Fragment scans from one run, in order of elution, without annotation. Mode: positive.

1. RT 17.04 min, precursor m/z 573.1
182.1	153
228.3	363
300.2	314
302.1	253
334.0	279
379.3	173
397.5	184
442.2	271
457.7	204
494.0	395
495.4	237
500.5	359
514.7	196
523.0	282
530.1	183
536.1	307
540.5	267
541.6	174
553.5	999
554.1	979
554.7	274
555.3	189

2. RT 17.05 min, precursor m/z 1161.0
398.2	58
399.3	12
428.1	43
500.2	101
501.3	19
512.1	129
513.3	31
530.2	18
567.1	10
580.1	55
581.1	17
584.1	131
585.3	43
602.1	999
603.1	240

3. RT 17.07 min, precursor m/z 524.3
154.1	20
167.1	84
170.1	46
195.2	16
197.8	127
223.2	332
274.3	36
291.3	55
292.1	701
300.1	44
302.2	450
311.4	69
312.0	135
319.3	133
319.9	999
338.1	25
339.9	14
383.8	21
433.9	929
451.6	43
452.3	301
506.1	802

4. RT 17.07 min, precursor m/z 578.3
322.3	33
324.2	999
338.4	43
380.2	69
381.1	32
394.2	98
396.2	55
407.8	27
433.8	24
434.4	47
505.5	81
506.3	363
507.1	50
516.2	187
523.3	27
524.2	111
525.1	32
540.2	93
541.3	37
558.3	21
559.5	108
560.3	304

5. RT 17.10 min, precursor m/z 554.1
193.1	67
234.8	109
239.0	34
252.9	36
300.0	48
302.2	478
316.2	118
322.0	203
332.0	37
349.5	77
350.1	252
409.5	32
410.2	210
422.1	80
463.3	50
464.1	82
476.2	30
481.2	35
482.4	46
520.0	27
524.2	999
536.1	748

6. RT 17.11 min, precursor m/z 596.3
322.2	48
338.2	41
379.1	40
380.1	42
394.1	106
395.0	94
396.2	74
408.4	68
480.1	835
488.2	44
492.0	42
493.0	117
494.2	392
505.9	139
523.4	65
524.2	105
559.2	43
560.4	165
561.2	265
562.3	54
577.4	319
578.3	999

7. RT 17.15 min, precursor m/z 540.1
193.2	37
238.0	33
300.1	55
302.2	118
307.4	30
308.1	59
335.0	23
335.9	60
356.9	46
394.1	722
408.9	140
412.1	999
426.1	22
438.2	55
450.2	47
466.4	33
467.3	85
468.3	188
506.3	33
508.4	129
521.1	150
522.2	284

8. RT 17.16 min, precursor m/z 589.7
179.3	147
266.2	127
305.2	151
390.3	408
428.9	130
431.2	179
437.5	202
473.7	160
476.7	175
487.7	310
502.2	128
516.3	177
516.9	165
518.4	607
529.3	140
537.6	999
544.6	457
553.5	913
554.2	234
571.5	238
572.3	304
589.8	139

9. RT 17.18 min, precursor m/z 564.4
308.2	27
324.2	30
380.1	166
381.3	23
474.2	44
491.4	34
492.3	221
493.4	27
528.3	69
546.3	999
547.3	102

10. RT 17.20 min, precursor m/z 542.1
181.9	124
223.0	60
295.9	104
302.2	999
303.2	46
386.1	294
394.4	159
395.2	305
396.4	100
409.1	67
410.0	66
412.3	171
413.2	507
414.2	121
427.3	36
469.4	61
470.2	126
506.2	41
507.2	51
509.3	72
523.2	214
524.3	358

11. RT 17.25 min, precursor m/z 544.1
181.6	71
182.7	176
293.1	60
297.2	259
301.6	138
302.3	571
303.2	669
304.3	156
386.4	170
387.2	209
388.0	120
408.0	82
414.3	68
433.7	61
435.0	116
452.4	84
472.4	581
507.2	86
508.5	73
513.3	62
525.2	999
526.2	351

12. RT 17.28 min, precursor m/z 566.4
308.2	74
309.2	84
324.2	36
325.3	26
378.2	11
379.4	41
380.3	278
381.2	444
382.2	67
475.3	21
492.5	263
493.3	999
494.3	220
529.3	30
547.2	438
548.4	94

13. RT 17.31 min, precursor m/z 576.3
308.1	45
324.1	59
380.1	261
381.4	23
390.3	24
408.3	15
476.4	16
486.4	11
504.2	999
505.3	147
557.7	66
558.3	136

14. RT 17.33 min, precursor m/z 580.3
281.1	29
322.2	23
324.1	60
358.2	49
376.2	46
378.5	30
379.1	177
380.4	42
408.1	12
430.0	13
434.7	17
448.3	31
460.4	23
466.2	16
472.2	131
477.6	110
478.2	981
490.1	98
508.3	74
544.4	170
545.2	392
562.2	999

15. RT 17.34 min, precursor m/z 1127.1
382.2	12
400.2	77
513.4	41
514.1	169
564.4	27
566.2	13
582.2	16
584.2	157
585.2	72
586.2	999
587.0	27
681.6	17
807.1	14
824.2	17
983.6	17
1017.4	17
1051.5	15
1052.9	17
1055.4	38
1109.2	16

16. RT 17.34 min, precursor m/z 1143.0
398.2	42
504.4	25
512.2	22
581.9	19
583.2	42
584.3	84
584.9	33
586.3	203
598.1	40
599.5	50
600.2	245
601.3	69
602.1	163
887.3	89
957.3	51
959.1	122
999.3	90
1033.3	26
1069.2	65
1070.1	42
1071.2	999
1105.1	25

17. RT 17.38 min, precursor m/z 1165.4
512.2	37
514.3	26
584.3	33
586.3	73
602.3	36
709.2	55
893.4	26
909.2	20
961.2	20
965.2	39
979.3	27
991.2	97
1003.4	83
1021.4	58
1058.3	60
1063.1	599
1075.2	210
1093.2	999
1129.7	29
1130.4	148
1146.8	34
1147.5	57

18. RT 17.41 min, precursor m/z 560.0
181.9	192
182.9	70
198.3	67
302.1	966
303.2	999
318.8	167
336.8	150
355.1	102
383.8	74
385.3	67
386.0	91
387.0	171
415.1	130
427.4	368
430.9	103
432.9	115
445.3	71
470.1	75
488.5	143
523.2	400
541.1	947
542.3	186

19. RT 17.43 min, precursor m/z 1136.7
379.6	270
408.6	136
521.9	76
578.2	999
578.9	421
579.8	303
594.2	176
595.4	182
596.2	835
828.0	142
913.3	92
915.2	160
933.3	374
934.0	355
952.9	138
967.4	381
1024.0	217
1044.5	223
1046.5	192
1063.4	251
1064.2	125
1117.6	263

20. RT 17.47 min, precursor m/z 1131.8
403.4	49
461.1	135
538.1	116
566.8	304
585.9	81
588.3	569
589.2	139
663.7	186
747.1	161
863.1	82
893.2	53
908.4	136
955.1	126
1017.5	362
1045.3	130
1058.1	999
1059.2	636
1073.5	144

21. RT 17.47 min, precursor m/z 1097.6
522.4	460
540.3	233
652.3	281
780.5	273
982.6	119
993.6	333
994.3	35
995.6	467
1006.1	999
1024.8	311

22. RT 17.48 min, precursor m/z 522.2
165.0	24
175.4	19
193.1	823
197.8	30
238.9	47
262.3	12
289.4	171
290.0	999
300.3	28
302.1	231
311.5	23
315.6	24
317.3	278
318.1	530
336.2	28
406.8	12
408.0	64
432.0	695
449.7	26
450.3	232
503.1	19
504.2	131

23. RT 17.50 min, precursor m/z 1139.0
389.4	14
460.2	31
461.3	14
474.2	18
478.2	114
479.3	53
491.3	16
506.0	14
544.4	21
546.3	26
562.2	55
563.3	41
578.1	29
580.2	999
581.2	689
596.0	14
652.0	13
1029.2	26
1065.2	52
1066.1	26
1101.2	15
1102.2	27

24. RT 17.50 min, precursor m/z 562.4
194.2	14
308.2	120
324.3	42
358.2	10
376.3	37
378.2	11
380.2	484
381.1	20
472.3	65
490.3	999
491.3	77
544.3	319
545.2	30

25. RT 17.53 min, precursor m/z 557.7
182.5	103
250.9	89
300.5	131
302.2	269
303.4	37
317.3	38
318.2	78
323.7	69
372.1	65
408.0	52
426.5	509
466.5	84
484.5	33
485.7	480
486.4	999
509.4	169
513.3	86
522.4	153
523.0	46
527.6	79
539.7	67
540.6	67

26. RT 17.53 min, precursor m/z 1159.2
397.9	35
428.1	28
500.2	37
512.1	182
578.5	20
580.1	53
584.2	146
602.0	999
617.9	21
619.0	29
901.4	22
903.3	24
954.6	31
974.2	20
997.6	35
1057.3	63
1068.2	63
1069.1	74
1086.2	74
1087.5	95
1140.2	23
1141.3	41

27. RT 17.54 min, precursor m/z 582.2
324.1	24
325.3	30
358.1	24
359.1	43
376.2	24
377.2	42
378.3	23
379.1	87
380.1	150
381.2	54
472.2	38
473.1	124
478.2	240
479.2	808
480.2	154
491.1	92
509.4	41
545.2	128
546.2	437
547.3	80
563.2	999
564.4	200

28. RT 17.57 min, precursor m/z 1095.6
400.2	237
514.0	170
585.5	167
587.5	310
602.5	300
603.3	378
684.6	199
723.5	202
890.0	368
890.6	170
974.5	162
981.3	229
987.3	186
991.6	224
992.2	160
993.1	212
993.7	182
1004.2	999
1021.8	471
1022.5	624
1023.2	363
1075.6	238

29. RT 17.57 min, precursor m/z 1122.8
394.2	29
478.2	72
492.3	25
508.1	40
509.0	59
564.3	535
565.2	72
578.9	73
580.1	999
581.2	314
582.1	64
651.9	31
652.9	39
938.4	26
971.4	37
1012.9	46
1049.3	239
1050.2	90
1067.4	59
1069.3	40
1103.2	47
1104.0	38

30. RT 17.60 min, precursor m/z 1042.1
484.3	45
588.6	474
945.1	598
948.6	398
958.4	199
969.4	999
989.4	217

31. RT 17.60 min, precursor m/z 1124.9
380.2	60
381.4	21
398.2	39
512.2	175
513.3	54
580.5	10
584.2	999
585.3	406
1051.0	13

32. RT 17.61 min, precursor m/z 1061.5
398.4	104
430.4	43
512.2	35
522.5	32
532.9	50
591.1	35
707.5	132
807.6	66
839.3	64
874.8	92
917.3	123
946.4	49
989.2	999
1044.9	32

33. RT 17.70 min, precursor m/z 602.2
215.5	18
216.1	131
249.3	31
274.2	18
303.1	24
330.1	999
346.1	44
398.2	189
401.1	51
402.1	319
416.3	11
430.0	16
474.3	14
486.0	112
500.3	13
512.1	797
514.0	12
529.1	36
530.2	163
563.4	13
583.4	23
584.1	442

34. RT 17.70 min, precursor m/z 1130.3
400.2	182
433.3	88
469.2	225
497.1	76
514.4	168
515.0	23
515.7	31
516.3	56
586.4	999
587.3	983
588.1	793
589.3	74
993.0	186
1058.5	230

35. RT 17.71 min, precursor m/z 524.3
193.2	332
194.3	256
197.9	93
223.2	205
290.0	434
291.0	819
292.0	492
302.2	344
303.2	44
311.8	65
317.4	64
318.0	486
318.9	695
320.0	438
396.2	558
432.0	190
433.0	999
434.0	554
451.7	122
452.4	194
504.7	139
506.2	590

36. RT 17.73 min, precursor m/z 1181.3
512.2	185
584.3	209
793.2	157
819.2	98
887.3	111
891.3	185
909.2	92
975.3	510
981.2	99
993.1	130
1001.0	99
1001.6	196
1019.2	196
1046.7	80
1047.4	516
1064.6	131
1065.3	999
1073.3	186
1091.1	454
1109.3	614
1145.3	113
1163.4	378

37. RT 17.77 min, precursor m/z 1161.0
330.1	50
398.2	85
399.2	14
402.0	60
414.1	30
464.3	11
486.1	69
487.2	13
512.2	136
513.2	27
530.1	12
580.2	57
581.2	15
584.2	139
585.2	29
602.1	999
603.2	236
1042.9	14
1044.0	11

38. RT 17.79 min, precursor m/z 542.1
193.2	162
197.8	174
291.3	205
301.1	161
302.2	692
303.2	529
336.9	236
358.0	145
395.2	328
396.2	161
413.4	142
424.1	200
425.1	440
426.1	201
451.0	204
468.5	234
469.3	999
470.4	190
507.2	143
509.4	198
523.3	689
524.2	452

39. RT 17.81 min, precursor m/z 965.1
379.1	49
501.2	75
508.3	36
580.5	138
772.4	33
779.2	95
820.2	188
821.4	27
848.2	380
851.6	106
891.8	185
892.5	523
893.3	999
920.6	58
947.0	96
948.1	72

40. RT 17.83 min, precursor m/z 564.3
308.2	49
324.1	82
379.2	24
380.2	227
381.1	15
408.3	45
456.2	15
474.3	107
490.8	15
491.7	72
492.3	843
493.5	21
528.3	112
546.3	999
547.4	29

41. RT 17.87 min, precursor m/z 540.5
170.1	50
193.3	193
197.8	96
222.1	57
290.1	139
300.1	133
302.2	481
308.2	57
336.1	103
357.0	131
394.1	431
408.3	99
412.3	386
424.2	179
426.4	76
438.2	63
450.2	65
468.2	669
469.2	65
506.3	98
508.2	109
522.2	999

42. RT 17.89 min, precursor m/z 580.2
281.1	38
308.2	31
322.2	47
324.2	26
378.5	61
379.1	345
380.2	190
408.1	41
434.3	18
448.2	14
464.2	999
472.2	13
478.2	68
490.4	127
507.6	15
508.3	38
514.3	18
532.2	11
544.4	179
545.3	252
546.2	23
562.2	828

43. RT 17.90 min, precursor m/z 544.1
181.8	32
252.5	31
302.1	90
303.1	27
304.3	23
306.0	21
360.0	21
386.6	53
387.3	51
412.8	51
414.4	135
415.3	64
416.4	20
419.2	31
433.8	30
451.0	35
470.9	38
472.3	999
507.0	44
517.6	37
525.1	218
526.2	21

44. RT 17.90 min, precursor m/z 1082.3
378.5	76
684.6	644
723.0	243
753.7	46
888.2	645
895.7	268
967.2	681
980.5	522
1008.1	410
1009.6	999
1010.8	364
1064.5	341

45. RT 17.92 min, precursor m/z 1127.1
382.2	22
399.2	18
400.3	127
513.2	33
514.1	157
564.3	16
582.2	21
584.3	122
585.5	199
586.2	999
587.1	47
587.7	11
1055.3	34
1109.4	10

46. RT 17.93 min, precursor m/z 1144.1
398.2	50
400.3	56
414.2	16
430.1	23
500.3	23
512.0	69
513.7	21
514.3	117
564.5	26
567.3	20
584.2	82
586.2	999
587.4	26
602.1	753
957.3	27
999.4	40
1000.4	17
1053.3	30
1070.6	38
1071.4	522
1072.4	228
1125.2	42

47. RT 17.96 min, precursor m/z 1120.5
351.1	70
353.7	184
366.6	146
489.9	353
508.1	309
524.9	51
544.7	190
562.0	810
562.6	269
564.4	500
578.0	999
579.2	101
580.5	194
650.2	160
652.1	202
702.0	258
858.4	113
881.0	181
983.9	76
1047.3	624
1059.2	118
1102.3	51

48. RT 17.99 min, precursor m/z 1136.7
506.6	190
564.6	562
578.0	999
579.4	509
593.8	156
594.9	378
596.3	325
653.5	167
754.9	288
961.8	437
963.0	336
965.9	174
981.0	267
1045.3	196
1063.2	417
1063.8	316
1075.1	164
1093.5	185
1102.8	207
1111.9	209
1116.9	247
1118.1	997

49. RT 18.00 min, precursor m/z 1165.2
584.2	69
586.3	74
837.2	250
893.4	207
907.5	126
908.3	143
909.3	999
921.1	226
965.3	47
991.4	73
992.5	217
993.2	544
1003.4	292
1049.4	161
1063.2	239
1074.4	72
1075.3	610
1092.5	219
1093.4	945
1130.4	230
1146.4	80
1147.4	283

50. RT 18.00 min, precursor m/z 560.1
301.0	22
324.2	22
358.2	22
386.1	36
387.1	31
397.4	27
412.0	44
413.2	103
413.9	19
425.3	19
442.1	20
443.3	43
486.8	19
487.4	19
488.3	114
507.4	20
523.2	98
525.1	999
526.2	25
540.4	48
541.1	538
542.2	33

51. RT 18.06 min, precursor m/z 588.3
400.4	13
402.2	28
412.5	12
497.3	15
514.3	152
515.2	999
516.3	226
517.4	11
524.2	14
539.7	23
552.7	35
554.4	11
557.7	38
558.3	178
569.3	40
570.3	15

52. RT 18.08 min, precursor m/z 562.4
308.2	70
324.3	26
376.2	27
380.2	320
381.1	25
490.3	999
491.3	119
544.2	29

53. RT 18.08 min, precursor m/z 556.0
230.0	34
299.9	45
302.3	362
334.2	41
367.8	34
370.2	104
386.0	151
394.3	91
410.1	98
412.2	47
427.1	36
428.2	244
430.0	272
466.6	54
484.2	999
508.4	55
510.3	82
519.7	65
522.2	56
526.3	81
537.1	105
538.3	245

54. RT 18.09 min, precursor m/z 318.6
129.1	188
164.2	136
182.9	194
199.3	381
200.1	178
202.2	136
204.2	140
205.3	279
214.2	128
218.3	156
220.4	123
222.0	141
225.2	174
231.2	175
261.3	999
277.3	171
283.3	131
290.1	416
293.2	299
300.4	543
301.1	130
318.4	503

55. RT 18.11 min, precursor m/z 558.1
198.0	17
300.2	25
302.1	71
311.9	26
336.2	16
340.3	15
386.0	26
396.3	50
411.4	15
412.2	282
424.3	53
442.2	82
450.1	21
485.4	12
486.4	25
505.9	23
506.5	20
521.7	14
522.3	118
524.2	883
539.5	79
540.1	999

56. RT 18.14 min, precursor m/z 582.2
325.1	11
379.0	38
380.1	85
381.2	57
408.2	19
409.3	38
464.2	340
465.2	999
466.2	180
479.2	26
491.3	81
492.4	18
509.3	24
510.2	11
546.2	18
563.3	528
564.3	84

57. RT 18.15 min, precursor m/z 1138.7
380.2	24
392.2	38
408.2	15
464.2	195
465.1	51
480.0	24
490.8	15
503.5	13
562.3	16
578.4	15
580.2	999
581.2	278
596.7	29
597.4	15
893.6	15
965.1	23
1021.0	17
1022.3	20
1047.7	27
1065.1	27
1066.0	17
1119.4	18

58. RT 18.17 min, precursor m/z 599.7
360.1	51
401.4	67
414.5	87
415.2	49
416.3	71
420.1	38
483.0	77
484.3	72
526.3	49
527.6	292
528.3	834
538.4	43
540.4	62
544.2	88
545.4	76
553.9	100
561.6	112
562.3	857
563.3	999
564.5	221
581.2	173
582.0	125

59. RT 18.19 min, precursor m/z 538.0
237.1	42
302.2	158
305.9	52
318.4	46
325.3	53
334.1	48
351.0	61
380.0	129
381.2	133
382.3	74
383.4	29
404.9	60
411.7	30
438.1	57
464.4	237
465.3	999
466.2	119
501.2	42
519.1	54
520.2	130
521.1	28
524.9	30

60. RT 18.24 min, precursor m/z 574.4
290.5	30
300.1	80
301.8	131
302.5	160
304.2	53
351.7	29
386.1	64
397.0	52
440.2	72
453.3	23
455.3	37
458.4	55
466.2	44
500.3	19
502.6	98
517.5	48
518.2	58
546.7	31
556.2	999
557.0	34
565.0	93
574.5	38

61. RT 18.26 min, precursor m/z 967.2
378.5	49
379.2	112
380.2	124
381.3	51
408.2	52
424.0	61
460.3	45
477.3	50
478.2	220
479.3	192
544.4	41
545.2	192
546.2	300
547.3	93
562.3	323
563.3	462
564.3	214
565.3	392
580.2	272
581.2	442
902.3	324
920.3	999

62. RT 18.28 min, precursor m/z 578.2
230.1	98
324.1	152
338.2	54
344.0	97
380.2	169
392.3	48
404.2	63
408.2	112
416.2	63
432.2	41
462.1	40
476.4	36
505.6	125
506.2	999
518.2	128
530.2	329
543.5	36
548.4	73
550.4	36
558.0	180
559.1	105
560.2	277

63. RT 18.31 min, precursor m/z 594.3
295.1	26
336.2	31
337.1	16
338.1	40
378.9	16
392.4	29
393.1	218
394.0	20
406.8	42
422.2	19
426.7	16
427.7	16
492.3	999
520.2	24
521.0	36
522.0	62
531.6	16
537.6	42
538.8	19
559.2	283
562.2	20
576.3	330

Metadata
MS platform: LTQ Advantage Max spectrometer
Method: LTQ Advantage Max
Run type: standard
Project: Cyanobacteria, secondary metabolites
